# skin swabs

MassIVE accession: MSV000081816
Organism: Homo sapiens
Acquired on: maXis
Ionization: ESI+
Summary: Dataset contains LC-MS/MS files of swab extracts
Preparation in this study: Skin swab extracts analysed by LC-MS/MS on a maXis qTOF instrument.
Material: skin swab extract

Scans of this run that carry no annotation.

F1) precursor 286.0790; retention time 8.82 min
m/z 228.120; 1000 / 226.112; 152 / 80.947; 124 / 229.117; 109 / 243.888; 101 / 228.908; 26 / 249.067; 25

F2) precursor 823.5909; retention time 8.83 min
m/z 823.589; 1000 / 821.608; 83 / 821.549; 61 / 228.114; 55 / 559.515; 52 / 820.630; 46 / 820.572; 36 / 715.058; 34 / 578.933; 33 / 619.517; 31 / 537.016; 30 / 305.145; 30 / 228.090; 30 / 657.702; 29

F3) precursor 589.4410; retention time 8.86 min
m/z 173.152; 1000 / 175.133; 934 / 587.555; 694 / 117.090; 672 / 115.074; 313 / 394.402; 278 / 228.114; 242 / 291.212; 233 / 407.300; 231 / 256.821; 228 / 349.264; 228 / 116.115; 160 / 548.032; 157 / 234.179; 148

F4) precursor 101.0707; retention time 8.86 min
m/z 101.072; 1000 / 85.068; 234

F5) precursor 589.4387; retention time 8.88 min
m/z 173.153; 1000 / 117.091; 931 / 175.133; 904 / 233.175; 550 / 115.111; 447 / 176.137; 220 / 228.120; 159 / 97.100; 128 / 101.097; 128 / 407.297; 116 / 116.115; 101 / 174.159; 96 / 465.341; 94 / 587.551; 89

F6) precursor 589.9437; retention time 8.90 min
m/z 117.092; 1000 / 175.133; 945 / 233.173; 828 / 115.110; 733 / 173.153; 594 / 101.097; 336 / 291.214; 333 / 176.137; 316 / 587.548; 215 / 115.076; 145 / 234.175; 143 / 349.260; 137 / 173.117; 135 / 465.332; 117

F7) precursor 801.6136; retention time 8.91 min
m/z 261.219; 1000 / 319.260; 307 / 117.093; 237 / 611.928; 189 / 301.247; 186 / 135.079; 180 / 175.116; 165 / 309.207; 139 / 175.134; 135 / 263.237; 116 / 799.591; 113 / 95.083; 106 / 493.398; 105 / 535.371; 104

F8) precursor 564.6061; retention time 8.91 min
m/z 228.118; 1000 / 299.306; 974 / 282.277; 963 / 267.267; 948 / 310.312; 937 / 310.272; 424 / 445.286; 419 / 441.287; 387 / 374.030; 377 / 241.255; 361 / 309.272; 361 / 316.299; 356 / 328.352; 356 / 299.142; 351

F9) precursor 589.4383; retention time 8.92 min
m/z 175.133; 1000 / 173.153; 798 / 117.092; 794 / 115.111; 743 / 233.178; 411 / 587.553; 331 / 291.218; 303 / 101.097; 251 / 407.299; 212 / 115.075; 160 / 234.180; 144 / 118.095; 134 / 231.190; 128 / 101.069; 116

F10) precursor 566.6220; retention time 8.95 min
m/z 564.631; 1000 / 566.615; 772 / 282.278; 207 / 298.347; 148 / 310.309; 147 / 312.309; 114 / 281.295; 112 / 479.363; 104 / 228.117; 102 / 83.049; 97 / 248.967; 91 / 283.272; 88 / 295.228; 88 / 399.227; 88

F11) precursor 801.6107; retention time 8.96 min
m/z 228.119; 1000 / 261.226; 654 / 233.175; 521 / 163.102; 513 / 328.738; 454 / 117.090; 450 / 219.165; 431 / 128.156; 416 / 430.250; 409 / 801.621; 409 / 175.136; 398 / 177.202; 387 / 115.069; 346 / 344.029; 331

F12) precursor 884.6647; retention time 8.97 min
m/z 227.200; 1000 / 884.673; 424 / 882.634; 374 / 881.623; 368 / 883.129; 67 / 249.074; 66 / 228.205; 62 / 610.408; 57 / 228.117; 56 / 506.306; 56 / 599.491; 54 / 691.485; 52 / 197.096; 49 / 387.257; 48

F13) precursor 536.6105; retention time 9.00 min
m/z 536.609; 1000 / 282.277; 380 / 534.594; 365 / 283.282; 113 / 80.947; 105 / 298.346; 102 / 281.292; 90 / 284.340; 68 / 479.387; 62 / 199.069; 40 / 478.299; 40 / 228.116; 38 / 312.332; 37 / 293.738; 37

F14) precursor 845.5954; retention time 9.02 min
m/z 845.592; 1000 / 828.231; 57 / 650.889; 57 / 242.138; 54 / 636.915; 54 / 313.172; 53 / 228.119; 51 / 348.979; 50 / 328.350; 49 / 522.632; 48 / 757.264; 46 / 291.209; 41 / 786.031; 40 / 807.982; 40

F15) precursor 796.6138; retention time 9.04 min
m/z 227.198; 1000 / 796.612; 369 / 228.205; 98 / 228.118; 73 / 793.596; 57 / 764.520; 34 / 513.889; 33 / 229.123; 33 / 661.948; 32 / 233.169; 31 / 315.267; 28 / 718.164; 27 / 339.186; 25 / 562.871; 25

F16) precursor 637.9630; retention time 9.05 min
m/z 637.965; 1000 / 115.111; 543 / 175.133; 397 / 301.221; 395 / 272.190; 390 / 173.157; 386 / 214.156; 370 / 551.293; 238 / 629.444; 236 / 267.279; 224 / 445.302; 222 / 81.029; 217 / 417.291; 213 / 629.492; 213

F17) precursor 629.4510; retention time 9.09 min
m/z 173.153; 1000 / 231.194; 549 / 117.091; 482 / 115.112; 471 / 214.155; 296 / 233.174; 257 / 175.131; 244 / 101.096; 209 / 347.279; 178 / 429.286; 165 / 243.178; 164 / 81.030; 139 / 301.720; 134 / 272.194; 129

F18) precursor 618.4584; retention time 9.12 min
m/z 117.090; 1000 / 173.156; 976 / 115.110; 649 / 175.135; 628 / 233.178; 260 / 116.116; 163 / 407.300; 151 / 231.193; 140 / 228.119; 106 / 101.097; 102 / 174.152; 100 / 99.090; 97 / 605.726; 97 / 291.211; 92

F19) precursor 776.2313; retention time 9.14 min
m/z 223.063; 1000 / 355.066; 778 / 228.117; 450 / 266.995; 335 / 299.064; 320 / 359.025; 306 / 773.588; 277 / 227.201; 265 / 217.154; 244 / 267.995; 234 / 371.096; 214 / 281.048; 199 / 225.880; 185 / 693.991; 183

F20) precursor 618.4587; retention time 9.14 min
m/z 117.089; 1000 / 173.153; 882 / 233.176; 773 / 291.213; 717 / 115.108; 697 / 175.132; 590 / 228.117; 302 / 116.116; 283 / 407.291; 238 / 615.585; 202 / 115.079; 188 / 99.080; 163 / 232.178; 155 / 275.213; 155

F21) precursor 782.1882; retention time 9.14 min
m/z 782.191; 1000 / 779.545; 989 / 101.060; 478 / 778.578; 454 / 778.533; 423 / 302.052; 355 / 283.035; 343 / 87.046; 315 / 256.825; 315 / 311.037; 303 / 116.076; 299 / 387.230; 283 / 779.039; 279 / 151.041; 275

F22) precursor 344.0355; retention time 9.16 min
m/z 228.123; 1000 / 229.120; 265 / 228.192; 244 / 164.084; 221 / 226.223; 206 / 297.049; 115 / 302.967; 103 / 233.014; 79

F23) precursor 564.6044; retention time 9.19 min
m/z 310.309; 1000 / 228.124; 940 / 562.614; 419 / 282.281; 399 / 298.349; 373 / 141.091; 359 / 561.539; 275 / 298.327; 269 / 188.135; 258 / 230.136; 245 / 324.359; 232 / 218.077; 225 / 562.182; 225 / 264.266; 218

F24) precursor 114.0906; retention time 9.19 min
m/z 114.091; 1000 / 114.112; 141 / 114.126; 134 / 113.958; 30

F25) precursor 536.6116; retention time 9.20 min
m/z 536.613; 1000 / 282.279; 301 / 534.593; 254 / 281.298; 88 / 408.786; 55 / 279.159; 50 / 228.122; 49 / 298.356; 44 / 493.347; 41 / 285.334; 37 / 331.853; 36 / 471.792; 30 / 269.147; 28 / 264.205; 27

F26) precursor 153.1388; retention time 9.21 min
m/z 153.140; 1000 / 94.027; 113

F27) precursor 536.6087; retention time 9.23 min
m/z 536.609; 1000 / 534.595; 415 / 282.277; 170 / 228.120; 53 / 180.887; 48 / 152.156; 45 / 337.820; 44 / 427.788; 44 / 283.298; 40 / 489.801; 39 / 284.332; 38 / 381.805; 38 / 356.060; 34 / 271.325; 33

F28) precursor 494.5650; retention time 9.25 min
m/z 494.563; 1000 / 228.118; 108 / 270.309; 41 / 388.160; 36 / 172.859; 35 / 113.131; 34 / 125.126; 30 / 286.077; 30 / 191.117; 29 / 205.047; 27 / 235.237; 23 / 267.271; 23 / 290.799; 23 / 492.234; 22

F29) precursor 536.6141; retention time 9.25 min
m/z 536.607; 1000 / 534.597; 463 / 282.277; 126 / 298.346; 108 / 299.303; 66 / 281.300; 60 / 228.119; 59 / 318.793; 59 / 283.282; 55 / 284.325; 47 / 471.810; 45 / 425.355; 41 / 273.805; 40 / 534.353; 38

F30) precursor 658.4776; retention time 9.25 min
m/z 115.111; 1000 / 173.152; 750 / 231.192; 426 / 243.174; 358 / 81.030; 268 / 174.155; 233 / 272.196; 231 / 101.096; 214 / 117.092; 203 / 228.119; 203 / 157.125; 168 / 214.153; 168 / 371.233; 168 / 543.383; 168

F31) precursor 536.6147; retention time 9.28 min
m/z 536.613; 1000 / 534.592; 308 / 282.280; 154 / 299.307; 62 / 281.292; 51 / 298.341; 50 / 250.247; 43 / 284.334; 42 / 228.121; 36 / 489.794; 36 / 101.068; 33 / 465.317; 30 / 284.293; 29 / 246.815; 29

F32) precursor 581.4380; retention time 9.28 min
m/z 581.435; 1000 / 579.657; 912 / 578.656; 624 / 523.611; 264 / 228.123; 188 / 522.591; 164 / 347.325; 121 / 167.076; 117 / 125.134; 111 / 398.000; 104 / 578.596; 99 / 546.032; 98 / 280.261; 96 / 284.924; 94

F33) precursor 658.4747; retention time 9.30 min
m/z 173.153; 1000 / 115.110; 711 / 231.195; 389 / 214.153; 302 / 272.198; 198 / 233.175; 175 / 243.173; 174 / 101.097; 162 / 289.230; 155 / 347.276; 143 / 117.090; 139 / 175.132; 138 / 311.218; 97 / 429.279; 94

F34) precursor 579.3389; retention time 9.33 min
m/z 521.384; 1000 / 522.597; 527 / 80.946; 392 / 579.331; 382 / 522.384; 352 / 576.663; 165 / 103.080; 150 / 523.609; 146 / 293.120; 136 / 298.340; 136 / 267.186; 130 / 327.268; 128 / 301.011; 125 / 577.470; 118

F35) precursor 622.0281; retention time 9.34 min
m/z 622.028; 1000 / 338.192; 166 / 413.968; 162 / 161.063; 133 / 546.551; 123 / 619.535; 120 / 558.023; 117 / 124.086; 109 / 225.930; 106 / 433.988; 103 / 343.102; 99 / 338.857; 96 / 327.251; 95 / 419.048; 91

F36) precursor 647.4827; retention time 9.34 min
m/z 117.091; 1000 / 173.156; 852 / 233.176; 606 / 175.133; 495 / 89.067; 401 / 250.082; 354 / 489.385; 340 / 115.110; 337 / 291.266; 320 / 442.933; 300 / 99.082; 296 / 176.142; 259 / 226.123; 242 / 518.360; 239

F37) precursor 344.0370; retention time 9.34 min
m/z 228.118; 1000 / 342.275; 139 / 336.115; 136 / 300.238; 123 / 296.129; 120 / 320.113; 113 / 229.137; 89 / 238.833; 66 / 327.143; 50

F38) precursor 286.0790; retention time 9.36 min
m/z 228.119; 1000 / 202.884; 139 / 138.906; 104 / 229.120; 103 / 116.076; 99 / 284.305; 87 / 284.178; 62 / 80.948; 61 / 243.846; 59 / 161.101; 58 / 240.236; 53 / 243.082; 51

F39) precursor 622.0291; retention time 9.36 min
m/z 622.026; 1000 / 393.966; 354 / 225.939; 173 / 101.069; 160 / 455.966; 147 / 228.915; 145 / 206.169; 143 / 273.068; 133 / 560.469; 133 / 580.901; 133 / 418.715; 130 / 618.542; 130 / 540.003; 122 / 80.950; 116

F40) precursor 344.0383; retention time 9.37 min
m/z 228.120; 1000 / 326.166; 178 / 146.100; 174 / 229.120; 156 / 203.996; 141 / 304.976; 133 / 296.100; 120 / 342.153; 113 / 131.933; 44

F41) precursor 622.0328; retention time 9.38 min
m/z 622.027; 1000 / 507.402; 309 / 228.119; 189 / 558.049; 95 / 274.934; 80 / 206.131; 72 / 266.113; 72 / 393.998; 69 / 331.951; 68 / 564.616; 64 / 247.933; 60 / 371.968; 58 / 503.209; 57 / 393.961; 56

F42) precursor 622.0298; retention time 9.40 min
m/z 622.023; 1000 / 507.401; 381 / 351.967; 160 / 373.960; 124 / 563.472; 102 / 226.912; 96 / 231.912; 81 / 429.970; 78 / 246.916; 75 / 477.991; 75 / 250.930; 70 / 558.029; 69 / 619.487; 67 / 478.531; 66

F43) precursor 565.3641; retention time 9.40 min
m/z 80.948; 1000 / 507.405; 841 / 310.310; 755 / 563.630; 471 / 282.273; 450 / 228.124; 348 / 299.283; 348 / 548.428; 321 / 328.333; 309 / 310.345; 303 / 431.120; 269 / 298.349; 226 / 563.089; 226 / 532.368; 223

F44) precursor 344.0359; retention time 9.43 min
m/z 228.120; 1000 / 229.108; 108

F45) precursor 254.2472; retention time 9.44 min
m/z 254.243; 1000 / 226.122; 304 / 212.238; 234 / 115.966; 231 / 235.958; 198 / 208.106; 185 / 237.217; 182 / 138.906; 165

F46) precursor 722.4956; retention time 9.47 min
m/z 663.449; 1000 / 439.200; 603 / 664.480; 464 / 495.264; 425 / 607.386; 355 / 383.142; 341 / 551.323; 301 / 685.433; 301 / 440.202; 228 / 228.120; 216 / 327.076; 193 / 607.428; 177 / 384.139; 171 / 714.537; 148

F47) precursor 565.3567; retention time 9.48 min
m/z 80.947; 1000 / 282.282; 904 / 310.303; 563 / 507.390; 509 / 565.355; 335 / 298.346; 287 / 140.070; 251 / 82.946; 239 / 228.125; 236 / 280.022; 236 / 80.971; 230 / 527.414; 230 / 296.070; 224 / 520.971; 221

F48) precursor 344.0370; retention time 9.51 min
m/z 228.117; 1000 / 305.267; 176 / 229.125; 166 / 80.946; 111 / 196.145; 88 / 342.260; 70 / 297.264; 60 / 230.122; 55

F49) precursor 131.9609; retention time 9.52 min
m/z 121.966; 1000 / 103.958; 314 / 111.020; 288 / 131.961; 238

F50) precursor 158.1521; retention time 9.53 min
m/z 158.156; 1000 / 102.091; 233

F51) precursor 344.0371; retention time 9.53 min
m/z 228.119; 1000 / 342.281; 172 / 230.121; 162 / 165.135; 129 / 304.973; 102 / 228.901; 55

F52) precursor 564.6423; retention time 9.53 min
m/z 564.636; 1000 / 282.277; 225 / 310.301; 145 / 228.121; 123 / 562.609; 122 / 327.342; 118 / 561.422; 107 / 281.159; 101 / 330.837; 101 / 298.345; 80 / 562.438; 76 / 393.306; 66 / 205.141; 63 / 322.011; 61

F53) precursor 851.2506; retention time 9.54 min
m/z 355.073; 1000 / 371.098; 601 / 266.999; 567 / 223.059; 278 / 281.051; 270 / 445.117; 200 / 282.049; 182 / 429.099; 173 / 816.210; 161 / 357.075; 156 / 447.115; 154 / 299.065; 144 / 224.064; 143 / 446.115; 140

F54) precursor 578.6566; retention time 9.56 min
m/z 578.659; 1000 / 522.592; 200 / 268.978; 172 / 524.589; 147 / 523.574; 144 / 331.233; 136 / 533.393; 132 / 264.081; 127 / 296.322; 121 / 575.390; 121 / 520.583; 116 / 198.160; 114 / 377.146; 106 / 328.346; 104

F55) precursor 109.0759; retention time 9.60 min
m/z 109.075; 1000 / 80.855; 41

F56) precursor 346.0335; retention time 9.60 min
m/z 228.120; 1000 / 222.937; 154 / 297.275; 153 / 323.738; 148 / 263.871; 130 / 183.106; 106 / 241.038; 105 / 304.042; 105 / 227.213; 95 / 226.221; 76 / 229.126; 75 / 320.137; 75 / 274.108; 72 / 135.111; 53

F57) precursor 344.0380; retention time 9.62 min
m/z 228.124; 1000 / 285.163; 221 / 228.077; 199 / 226.107; 179 / 229.121; 155 / 228.182; 152 / 342.266; 150 / 240.222; 123 / 342.132; 34

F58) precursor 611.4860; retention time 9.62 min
m/z 611.487; 1000 / 550.635; 100 / 551.638; 54 / 609.751; 52 / 609.405; 47 / 228.119; 43 / 229.127; 35 / 408.130; 26 / 518.083; 24 / 248.104; 23 / 305.189; 20 / 404.002; 20 / 371.099; 19 / 411.301; 19

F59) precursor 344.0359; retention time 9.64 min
m/z 228.120; 1000 / 98.985; 292 / 230.114; 292 / 133.972; 193 / 293.177; 168 / 199.040; 71

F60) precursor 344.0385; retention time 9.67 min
m/z 228.119; 1000 / 264.052; 164 / 206.014; 145 / 304.896; 128 / 211.900; 118 / 342.256; 112 / 192.968; 111 / 154.042; 95 / 305.086; 90 / 342.275; 85 / 282.063; 82 / 256.815; 76 / 174.956; 60
